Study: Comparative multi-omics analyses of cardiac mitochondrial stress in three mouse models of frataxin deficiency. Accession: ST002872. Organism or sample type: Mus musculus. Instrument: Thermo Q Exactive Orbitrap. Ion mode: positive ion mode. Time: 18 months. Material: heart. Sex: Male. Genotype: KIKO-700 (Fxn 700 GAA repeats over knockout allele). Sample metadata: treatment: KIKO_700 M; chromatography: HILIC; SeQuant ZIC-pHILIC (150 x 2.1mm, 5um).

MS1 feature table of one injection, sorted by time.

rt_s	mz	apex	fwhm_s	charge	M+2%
522	116.143	4.3e4	18	-	-
522	760.220	4.2e4	7	-	-
522	163.050	4.2e4	4	-	-
522	168.025	4.1e4	10	-	-
523	206.028	2.2e5	21	-	-
523	107.967	1.3e5	29	-	-
523	242.053	1.2e5	76	-	-
523	209.052	1.0e5	21	-	-
523	304.008	6.7e4	12	-	-
523	148.994	6.5e4	25	-	-
523	149.023	4.5e4	11	-	-
524	180.978	9.6e4	36	-	-
524	189.123	8.6e4	13	-	-
524	154.050	7.8e4	76	-	-
524	224.979	7.1e4	16	-	-
524	197.961	5.5e4	11	-	-
526	390.260	2.7e5	9	-	-
526	184.046	1.3e5	90	-	-
526	227.070	9.4e4	41	-	-
526	182.026	7.5e4	10	-	-
526	684.203	5.8e4	16	-	-
526	152.082	5.1e4	143	-	-
526	340.997	3.4e4	20	-	-
527	262.982	2.5e5	16	-	-
527	125.021	8.4e4	7	-	-
527	344.985	3.5e4	13	-	-
528	247.004	1.7e5	16	-	-
528	144.066	1.7e5	13	-	-
528	379.994	1.1e5	16	-	-
529	102.091	2.0e5	20	-	-
529	162.615	1.1e5	17	-	-
529	319.259	1.1e5	9	-	-
529	114.055	9.3e4	13	-	-
529	342.084	3.8e4	13	-	-
531	182.115	2.0e5	10	-	-
531	104.103	1.6e5	5	-	-
531	103.039	1.5e5	20	-	-
531	345.200	1.5e5	10	-	-
531	506.305	1.1e5	6	-	-
531	267.065	7.4e4	7	-	-
532	162.126	4.0e5	18	-	-
532	160.125	2.3e5	15	-	-
532	200.069	1.7e5	15	-	-
532	260.081	1.4e5	16	-	-
532	484.323	1.4e5	7	-	-
532	244.103	1.2e5	12	-	-
532	85.028	8.0e4	11	-	-
532	343.234	6.1e4	21	-	-
533	263.233	2.1e5	10	-	-
533	162.130	2.0e5	11	-	-
533	285.130	1.7e5	13	-	-
533	307.223	1.5e5	11	-	-
533	149.071	8.8e4	65	-	-
534	162.136	3.3e5	15	-	-
534	162.087	1.7e5	7	-	-
534	162.157	1.6e5	13	-	-
534	162.068	1.6e5	15	-	-
534	104.102	1.5e5	6	-	-
534	104.119	3.9e4	7	-	-
534	142.087	3.4e4	13	-	-
535	104.114	1.2e5	10	-	-
535	162.146	8.4e4	9	-	-
535	100.039	6.9e4	15	-	-
537	97.076	7.2e4	13	-	-
538	105.104	3.3e5	11	-	-
538	446.199	2.0e5	14	-	-
538	270.202	1.2e5	6	-	-
538	422.180	3.7e4	11	-	-
538	364.117	3.5e4	12	-	-
538	522.176	3.0e4	6	-	-
539	165.055	4.1e5	17	-	-
539	160.137	4.0e5	7	-	-
539	245.181	1.7e5	6	-	-
539	123.044	1.2e5	17	-	-
539	232.170	1.2e5	7	-	-
539	185.165	8.7e4	60	-	-
539	544.158	8.1e4	7	-	-
539	399.060	7.6e4	14	-	-
539	261.144	4.4e4	10	-	-
539	80.948	4.0e4	12	-	-
540	233.167	3.2e5	7	-	-
540	226.045	2.4e5	12	-	-
540	201.087	1.0e5	15	-	-
540	325.124	7.7e4	11	-	-
540	363.083	7.4e4	12	-	-
542	325.146	3.9e5	21	1	-
542	281.102	3.5e5	16	-	-
542	341.102	2.5e5	15	-	-
542	84.064	2.4e5	38	-	-
542	423.104	1.9e5	12	-	-
542	119.049	1.1e5	14	-	-
542	199.001	1.0e5	25	-	-
542	499.112	9.7e4	12	-	-
542	146.019	8.4e4	46	-	-
542	283.058	8.0e4	15	-	-
542	115.095	7.5e4	9	-	-
542	447.201	6.6e4	9	-	-
542	379.070	3.8e4	16	-	-
542	223.108	3.0e4	12	-	-
543	462.176	2.9e5	15	-	-
543	344.098	2.0e5	18	-	-
543	102.055	1.7e5	26	-	-
543	439.091	8.8e4	18	-	-
543	351.126	6.8e4	7	-	-
543	289.097	6.1e4	14	-	-
544	180.045	3.5e5	22	-	-
544	245.098	2.5e5	21	-	-
544	265.113	2.4e5	15	-	-
544	144.102	1.6e5	15	-	-
544	272.126	1.4e5	14	-	-
544	147.044	1.3e5	11	-	-
544	305.027	1.2e5	12	-	-
544	259.013	9.7e4	11	-	-
544	73.052	9.2e4	16	-	-
544	407.128	9.1e4	7	-	-
544	144.048	9.0e4	10	-	-
544	87.044	7.0e4	10	-	-
544	347.106	6.5e4	14	-	-
544	248.036	6.1e4	26	-	-
545	195.032	3.9e5	32	-	-
545	140.038	2.7e5	16	-	-
545	264.050	2.0e5	25	-	-
545	214.091	2.0e5	14	-	-
545	154.005	1.8e5	25	-	-
545	278.008	1.6e5	25	-	-
545	291.192	1.4e5	7	-	-
545	319.076	1.3e5	22	-	-
545	118.065	8.5e4	12	-	-
545	139.087	8.0e4	30	-	-
545	194.114	6.8e4	9	-	-
545	267.113	6.6e4	12	-	-
545	280.982	6.5e4	11	-	-
545	384.044	6.3e4	7	-	-
545	157.097	6.3e4	11	-	-
545	117.103	5.5e4	46	-	-
545	323.181	5.3e4	6	-	-
545	181.015	4.8e4	26	-	-
545	327.008	2.7e4	36	-	-
546	250.145	4.1e5	11	1	62
546	122.090	3.1e5	14	-	-
546	280.071	2.4e5	22	-	-
546	203.223	1.7e5	37	-	-
546	267.122	1.2e5	14	-	-
546	95.024	1.1e5	53	-	-
546	244.095	1.0e5	7	-	-
546	162.020	8.5e4	6	-	-
546	276.156	8.5e4	10	-	-
546	463.179	6.5e4	12	-	-
546	166.098	6.4e4	78	-	-
546	242.081	6.4e4	10	-	-
546	286.075	6.4e4	15	-	-
546	327.143	5.6e4	12	-	-
546	391.123	5.5e4	10	-	-
546	201.124	4.9e4	37	-	-
546	156.102	3.2e4	41	-	-
548	139.018	3.6e5	30	-	-
548	317.079	3.3e5	22	-	-
548	205.155	1.4e5	15	-	-
548	130.087	1.2e5	48	-	-
548	116.107	1.1e5	9	-	-
548	158.165	1.1e5	43	-	-
548	192.123	1.1e5	14	-	-
548	244.129	1.1e5	10	-	-
548	274.140	8.9e4	10	-	-
548	190.108	8.4e4	42	-	-
548	110.060	8.2e4	46	-	-
548	270.148	7.9e4	10	-	-
548	180.160	7.8e4	46	-	-
548	260.124	6.9e4	11	-	-
548	264.093	5.7e4	11	-	-
548	460.042	5.7e4	16	-	-
548	384.055	5.2e4	20	-	-
548	203.126	2.9e4	36	-	-
548	244.112	2.7e4	9	-	-
549	146.165	4.0e5	46	-	-
549	144.063	3.5e5	17	-	-
549	215.223	2.3e5	48	-	-
549	194.085	2.0e5	11	-	-
549	148.078	1.6e5	21	-	-
549	131.082	1.5e5	44	-	-
549	164.067	1.3e5	20	-	-
549	369.154	1.2e5	11	-	-
549	407.102	1.1e5	12	-	-
549	224.113	1.1e5	16	-	-
549	278.124	9.3e4	9	-	-
549	204.135	8.5e4	10	-	-
549	201.055	7.9e4	10	-	-
549	131.163	7.4e4	49	-	-
549	200.059	6.9e4	14	-	-
549	304.176	6.9e4	29	-	-
549	190.050	6.6e4	7	-	-
549	160.097	5.6e4	41	-	-
549	116.144	5.4e4	6	-	-
549	289.089	5.2e4	7	-	-
549	173.092	5.1e4	46	-	-
549	315.159	5.1e4	12	-	-
549	243.035	4.8e4	10	-	-
549	140.071	4.3e4	10	-	-
550	100.112	1.0e5	24	-	-
550	153.066	9.4e4	51	-	-
